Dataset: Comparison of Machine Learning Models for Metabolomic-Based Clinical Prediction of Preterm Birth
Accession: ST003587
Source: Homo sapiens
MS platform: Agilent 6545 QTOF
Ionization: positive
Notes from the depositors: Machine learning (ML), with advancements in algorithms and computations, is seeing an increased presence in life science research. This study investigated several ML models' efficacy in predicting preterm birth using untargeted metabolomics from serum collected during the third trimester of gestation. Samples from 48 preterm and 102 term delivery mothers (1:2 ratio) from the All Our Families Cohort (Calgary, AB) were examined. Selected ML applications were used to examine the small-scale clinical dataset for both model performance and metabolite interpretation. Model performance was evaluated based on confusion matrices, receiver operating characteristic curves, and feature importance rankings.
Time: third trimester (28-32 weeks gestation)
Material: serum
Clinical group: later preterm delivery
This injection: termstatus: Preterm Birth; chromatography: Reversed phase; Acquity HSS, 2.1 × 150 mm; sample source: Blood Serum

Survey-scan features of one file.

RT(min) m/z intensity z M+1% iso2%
6.62 305.134 9.1e2 - - -
6.62 287.182 8.4e2 - - -
6.62 261.169 7.3e2 - - -
6.62 311.109 5.8e2 - - -
6.62 170.575 5.7e2 - - -
6.62 260.221 4.7e2 - - -
6.63 566.357 7.6e2 - - -
6.64 331.208 1.0e3 - - -
6.65 214.143 8.0e2 - - -
6.65 352.172 2.4e3 1 20 -
6.65 285.130 1.6e3 - - -
6.66 609.380 2.5e3 1 27 -
6.66 310.198 5.3e2 - - -
6.67 356.205 5.0e2 - - -
6.68 653.406 1.9e3 1 30 -
6.68 241.177 1.0e3 - - -
6.68 225.109 4.9e2 - - -
6.69 311.145 8.8e2 - - -
6.69 231.098 5.3e2 - - -
6.70 331.150 5.9e2 - - -
6.70 171.157 4.7e2 - - -
6.71 313.161 1.6e3 - - -
6.71 123.080 1.3e3 - - -
6.71 205.083 8.6e2 - - -
6.71 360.712 5.5e2 - - -
6.72 252.120 1.3e3 - - -
6.72 375.233 1.1e3 - - -
6.72 271.114 1.1e3 - - -
6.74 327.176 2.1e3 1 16 -
6.74 697.433 1.3e3 1 27 -
6.74 360.210 1.3e3 - - -
6.74 238.142 5.4e2 - - -
6.75 207.098 2.5e3 - - -
6.75 263.161 6.9e2 - - -
6.75 382.725 6.5e2 - - -
6.76 208.133 1.4e3 - - -
6.76 269.171 9.8e2 - - -
6.76 301.161 6.4e2 - - -
6.76 406.218 9.2e2 - - -
6.77 340.210 2.2e3 1 23 -
6.78 237.145 2.5e3 - - -
6.78 382.223 1.6e3 - - -
6.78 741.458 6.3e2 - - -
6.79 261.109 1.8e3 - - -
6.79 419.259 7.5e2 - - -
6.79 237.109 2.7e3 - - -
6.79 158.153 6.9e2 - - -
6.80 334.236 5.4e2 - - -
6.80 404.237 1.8e3 2 40 -
6.81 91.546 4.9e2 - - -
6.81 112.059 6.1e2 - - -
6.81 178.123 5.9e2 - - -
6.82 267.120 2.2e3 1 14 -
6.82 142.122 5.8e2 - - -
6.82 183.101 1.9e3 - - -
6.82 248.125 9.9e2 - - -
6.82 323.182 6.5e2 - - -
6.83 249.145 1.8e3 - - -
6.83 277.104 1.7e3 - - -
6.83 231.098 7.7e2 - - -
6.83 211.595 6.1e2 - - -
6.83 210.146 6.0e2 - - -
6.83 126.549 1.3e3 - - -
6.83 217.081 9.7e2 - - -
6.84 339.176 6.0e2 - - -
6.84 235.093 5.7e2 - - -
6.84 425.212 5.6e2 - - -
6.85 155.106 8.6e2 - - -
6.85 213.111 6.6e2 - - -
6.85 234.110 6.2e2 - - -
6.85 426.250 1.4e3 2 45 -
6.85 292.189 7.5e2 - - -
6.86 448.263 1.2e3 2 53 -
6.86 177.088 7.1e2 - - -
6.86 370.257 5.8e2 - - -
6.86 407.203 4.8e2 - - -
6.87 470.276 1.0e3 - - -
6.87 96.960 6.6e2 - - -
6.87 219.174 6.3e2 - - -
6.88 315.176 5.5e2 - - -
6.89 389.213 8.2e2 - - -
6.90 264.157 9.6e2 - - -
6.90 176.104 5.5e2 - - -
6.90 337.124 1.3e3 - - -
6.90 369.141 8.0e2 - - -
6.90 492.289 7.1e2 2 54 -
6.91 263.161 1.2e3 - - -
6.92 219.097 4.9e2 - - -
6.92 195.137 1.8e3 - - -
6.92 301.197 1.6e3 - - -
6.92 202.120 5.0e2 - - -
6.93 125.096 1.6e3 - - -
6.93 157.122 1.6e3 - - -
6.93 132.549 1.5e3 - - -
6.93 238.146 1.2e3 - - -
6.93 271.151 1.0e3 - - -
6.93 287.080 8.2e2 - - -
6.93 230.175 7.6e2 - - -
6.93 323.146 7.0e2 - - -
6.93 326.051 6.6e2 - - -
6.93 355.171 5.4e2 - - -
6.93 514.302 5.2e2 2 51 -
6.93 449.210 2.3e3 1 20 -
6.93 222.101 2.0e3 2 24 -
6.93 443.193 1.1e3 - - -
6.93 203.127 9.5e2 - - -
6.93 142.056 9.0e2 - - -
6.93 112.036 7.5e2 - - -
6.93 107.086 6.8e2 - - -
6.94 135.080 1.1e3 - - -
6.94 282.101 1.1e3 - - -
6.94 153.091 8.5e2 - - -
6.94 302.044 7.7e2 - - -
6.94 298.073 5.1e2 - - -
6.94 180.174 4.9e2 - - -
6.94 309.130 4.7e2 - - -
6.95 209.117 2.3e3 - - -
6.95 198.185 1.4e3 - - -
6.95 288.154 9.2e2 - - -
6.95 162.085 7.7e2 - - -
6.95 433.240 5.4e2 - - -
6.95 282.137 5.0e2 - - -
6.95 167.065 4.8e2 - - -
6.96 223.094 8.6e2 - - -
6.96 423.197 8.5e2 - - -
6.96 291.155 7.5e2 - - -
6.97 251.161 1.2e3 - - -
6.97 158.153 8.5e2 - - -
6.98 163.038 1.7e3 - - -
6.98 217.046 1.3e3 - - -
6.98 355.208 8.3e2 - - -
6.98 279.038 9.2e2 - - -
6.98 283.114 5.1e2 - - -
6.99 193.120 3.3e3 1 15 -
6.99 252.159 4.7e2 - - -
7.00 324.213 5.3e2 - - -
7.01 139.111 5.0e2 - - -
7.01 259.130 6.1e2 - - -
7.01 367.135 5.7e2 - - -
7.01 367.171 4.8e2 - - -
7.02 337.161 1.1e3 - - -
7.02 209.151 6.8e2 - - -
7.02 121.101 5.7e2 - - -
7.02 267.155 4.7e2 - - -
7.02 237.109 3.3e3 1 14 -
7.03 295.114 2.6e3 1 15 -
7.03 123.116 5.2e2 - - -
7.03 281.171 4.8e2 - - -
7.04 169.086 1.2e3 - - -
7.04 491.317 5.8e2 - - -
7.04 91.007 5.5e2 - - -
7.04 207.098 4.7e2 - - -
7.04 186.148 1.4e3 - - -
7.05 173.164 8.6e2 - - -
7.05 337.197 6.7e2 - - -
7.06 265.140 1.3e3 - - -
7.06 167.106 6.0e2 - - -
7.06 237.165 5.4e2 - - -
7.07 233.114 2.7e3 1 13 -
7.07 119.086 5.3e2 - - -
7.08 579.369 1.3e3 - - -
7.08 447.291 5.9e2 - - -
7.08 292.151 1.8e3 - - -
7.08 133.065 8.0e2 - - -
7.08 189.022 6.9e2 - - -
7.08 291.018 5.6e2 - - -
7.08 214.180 5.3e2 - - -
7.09 291.119 1.5e3 - - -
7.09 235.027 7.6e2 - - -
7.09 535.343 9.7e2 - - -
7.09 421.181 9.6e2 - - -
7.09 230.048 6.9e2 - - -
7.10 221.114 2.1e3 - - -
7.11 253.104 1.7e3 - - -
7.11 623.395 1.6e3 1 25 -
7.11 223.130 1.0e3 - - -
7.11 186.956 8.9e2 - - -
7.11 315.176 2.7e3 1 16 -
7.11 274.236 2.3e3 1 15 -
7.11 667.421 1.5e3 - - -
7.12 711.448 1.1e3 1 36 -
7.12 389.231 1.6e3 - - -
7.13 158.962 3.3e3 - - -
7.13 407.202 7.4e2 - - -
7.13 101.950 1.3e3 - - -
7.13 142.976 1.0e3 - - -
7.13 171.138 8.2e2 - - -
7.14 367.218 1.3e3 2 42 -
7.14 153.127 1.0e3 - - -
7.14 327.176 5.4e2 - - -
7.14 668.424 4.7e2 - - -
7.14 755.473 7.3e2 1 34 -
7.15 341.192 2.7e3 1 20 -
7.15 411.244 1.8e3 - - -
7.15 433.258 1.6e3 - - -
7.16 269.135 1.2e3 - - -
7.16 389.733 7.5e2 - - -
7.16 142.041 5.7e2 - - -
7.17 121.528 5.6e2 - - -
7.17 292.188 5.4e2 - - -
7.17 433.759 7.9e2 - - -
7.17 205.120 7.4e2 - - -
7.17 411.746 7.4e2 - - -
7.18 163.075 2.5e3 - - -
7.18 145.065 8.8e2 - - -
7.18 117.069 5.5e2 - - -
7.18 455.270 1.6e3 2 50 -
7.18 398.108 7.5e2 - - -
7.18 295.070 5.8e2 - - -
7.18 286.957 4.8e2 - - -
7.19 381.187 2.6e3 1 21 -
7.19 209.114 2.2e3 - - -
7.19 125.096 8.9e2 - - -
7.19 376.126 7.2e2 - - -
7.19 404.125 5.5e2 - - -
7.19 279.119 5.4e2 - - -
7.19 369.122 4.9e2 - - -
7.19 294.158 2.3e3 2 35 -
7.19 227.059 2.2e3 - - -
7.19 359.136 1.6e3 - - -
7.19 382.143 1.5e3 - - -
7.19 158.153 1.5e3 - - -
7.19 587.308 1.3e3 1 27 -
7.19 320.182 1.0e3 - - -
7.19 239.163 1.0e3 - - -
7.19 171.101 9.1e2 - - -
7.19 185.569 8.2e2 - - -
7.19 583.307 5.6e2 - - -
7.19 292.211 4.9e2 - - -
7.20 301.197 1.5e3 - - -
7.20 477.284 1.4e3 - - -
7.20 328.095 8.1e2 - - -
7.20 329.102 6.8e2 - - -
7.20 321.166 8.8e2 - - -
7.21 203.093 5.1e2 - - -
7.22 477.785 6.9e2 - - -
7.22 324.213 9.8e2 - - -
7.22 373.218 6.7e2 - - -
7.23 466.314 1.2e3 1 30 -
7.23 521.310 8.7e2 2 50 -
7.23 70.991 5.7e2 - - -
7.23 626.351 5.4e2 - - -
7.23 223.096 2.7e3 1 13 -
7.23 421.181 1.3e3 1 23 -
7.23 488.298 1.1e3 1 35 -
7.23 160.544 7.7e2 - - -
7.23 252.635 5.7e2 - - -
7.23 138.549 5.2e2 - - -
7.24 181.085 2.2e3 - - -
7.24 499.296 1.1e3 2 48 -
7.24 285.166 6.0e2 - - -
7.24 285.070 4.8e2 - - -
7.24 339.176 7.2e2 - - -
7.24 369.187 5.9e2 - - -
7.24 391.207 5.0e2 - - -
7.24 565.335 5.0e2 - - -
7.25 313.161 8.1e2 - - -
7.25 157.083 7.6e2 - - -
7.25 263.088 7.5e2 - - -
7.25 543.323 7.4e2 - - -
7.25 150.072 1.3e3 - - -
7.25 375.219 5.5e2 - - -
7.26 266.145 2.3e3 2 23 -
7.26 309.166 2.1e3 1 20 -
7.26 521.261 1.2e3 - - -
7.26 411.197 6.8e2 - - -
7.26 358.181 5.4e2 - - -
7.26 246.118 5.0e2 - - -
7.27 127.112 3.1e3 - - -
7.27 313.096 1.5e3 - - -
7.27 188.000 1.4e3 - - -
7.27 538.251 6.9e2 - - -
7.27 230.143 5.6e2 - - -
7.27 405.077 5.0e2 - - -
7.27 145.122 4.9e2 - - -
7.27 320.100 3.5e3 1 12 -
7.27 172.027 1.7e3 - - -
7.27 57.069 1.1e3 - - -
7.27 109.101 8.5e2 - - -
7.27 175.080 6.3e2 - - -
7.27 531.281 5.0e2 - - -
7.28 293.135 1.6e3 - - -
7.28 170.083 1.5e3 2 22 -
7.28 345.223 1.3e3 - - -
7.28 255.116 9.1e2 - - -
7.28 490.220 6.1e2 - - -
7.28 327.140 1.1e3 - - -
7.28 342.151 4.8e2 - - -
7.29 249.109 2.9e3 1 14 -
7.30 191.104 7.3e2 - - -
7.30 389.249 2.3e3 - - -
7.30 499.249 9.6e2 - - -
7.31 295.070 7.1e2 - - -
7.31 440.247 5.4e2 - - -
7.31 386.252 5.0e2 - - -
7.32 265.176 3.2e3 1 18 -
7.32 219.098 8.5e2 - - -
7.32 219.172 7.3e2 - - -
7.33 247.130 1.9e3 - - -
7.33 160.956 5.2e2 - - -
7.33 410.289 5.0e2 - - -
7.34 477.300 8.7e2 - - -
7.34 128.951 1.2e3 - - -
7.34 329.194 9.5e2 - - -
7.35 193.119 1.6e3 1 17 -
7.35 156.578 7.0e2 - - -
7.36 255.156 1.8e3 - - -
7.36 337.198 6.1e2 - - -
7.36 185.154 5.3e2 - - -
7.36 90.507 2.5e3 - - -
7.36 239.127 2.2e3 - - -
7.36 163.075 2.0e3 - - -
7.36 69.994 1.1e3 - - -
7.36 159.554 1.0e3 - - -
7.36 275.124 8.6e2 - - -
7.37 355.210 1.5e3 - - -
7.37 105.033 6.5e2 - - -
7.37 369.223 6.3e2 - - -
7.38 277.139 2.1e3 1 13 -
7.38 271.049 1.7e3 - - -
7.38 84.960 1.5e3 - - -
7.38 390.248 1.3e3 - - -
7.38 206.088 9.1e2 - - -
7.38 323.079 7.3e2 - - -
7.38 245.050 5.0e2 - - -
7.38 355.143 2.6e3 1 18 -
7.38 169.053 1.8e3 - - -
7.38 216.098 1.8e3 - - -
7.38 311.181 1.7e3 1 22 -
7.38 243.055 1.6e3 - - -
7.38 226.052 1.1e3 - - -
7.38 90.976 9.3e2 - - -
7.38 215.058 8.5e2 - - -
7.38 221.162 8.4e2 - - -
7.38 175.070 7.5e2 - - -
7.38 463.189 7.3e2 - - -
7.38 259.129 7.0e2 - - -
7.38 340.178 6.7e2 - - -
7.38 256.084 6.7e2 - - -
7.38 123.080 5.8e2 - - -
7.38 231.097 5.5e2 - - -
7.38 220.933 5.2e2 - - -
7.38 177.007 5.2e2 - - -
7.39 337.161 2.5e3 1 17 -
7.39 210.079 2.0e3 - - -
7.39 199.180 9.0e2 - - -
7.39 391.207 7.4e2 - - -
7.39 153.554 6.0e2 - - -
7.39 299.147 5.9e2 - - -
7.39 288.921 5.7e2 - - -
7.39 269.078 5.0e2 - - -
7.39 229.081 4.7e2 - - -
7.39 158.153 4.8e2 - - -
7.40 233.112 1.7e3 - - -
7.40 290.109 9.4e2 - - -
7.40 296.255 7.4e2 - - -
7.40 332.182 2.1e3 - - -
7.40 205.143 4.9e2 - - -
7.41 402.168 1.2e3 - - -
7.41 387.204 1.0e3 - - -
7.41 585.226 7.5e2 - - -
7.41 150.572 6.3e2 - - -
7.41 273.107 5.1e2 - - -
7.41 86.517 4.9e2 - - -
7.41 393.225 4.7e2 - - -
7.42 172.027 2.4e3 - - -
7.42 367.171 1.8e3 1 18 -
7.42 307.099 9.6e2 - - -
7.42 605.354 8.8e2 - - -
7.42 359.182 5.4e2 - - -
7.43 399.184 1.5e3 2 56 -
7.43 230.247 8.8e2 - - -
7.43 315.163 6.0e2 - - -
7.43 171.138 4.8e2 - - -
7.43 278.172 5.5e2 - - -
7.43 318.166 5.0e2 - - -
7.44 371.097 2.8e3 1 16 -
7.44 230.143 2.6e3 2 33 -
7.44 248.117 1.9e3 2 28 -
7.44 355.194 1.8e3 2 34 -
7.44 190.000 1.4e3 - - -
7.44 356.194 1.3e3 2 44 -
7.44 366.181 1.2e3 2 46 -
7.44 525.253 5.6e2 - - -
7.44 589.248 5.4e2 - - -
7.44 287.131 5.0e2 - - -
7.44 277.921 4.8e2 - - -
7.44 481.273 2.8e3 1 24 -
7.44 263.123 2.5e3 - - -
7.44 240.129 2.4e3 2 24 -
7.44 405.077 1.6e3 - - -
7.44 365.123 1.4e3 - - -
7.44 475.256 1.3e3 1 24 -
7.44 319.082 1.2e3 - - -
7.44 512.202 1.2e3 1 31 -
7.44 357.192 9.5e2 - - -
7.44 243.941 9.2e2 - - -
7.44 373.663 9.2e2 2 76 -
7.44 223.049 7.9e2 - - -
7.44 321.083 7.8e2 - - -
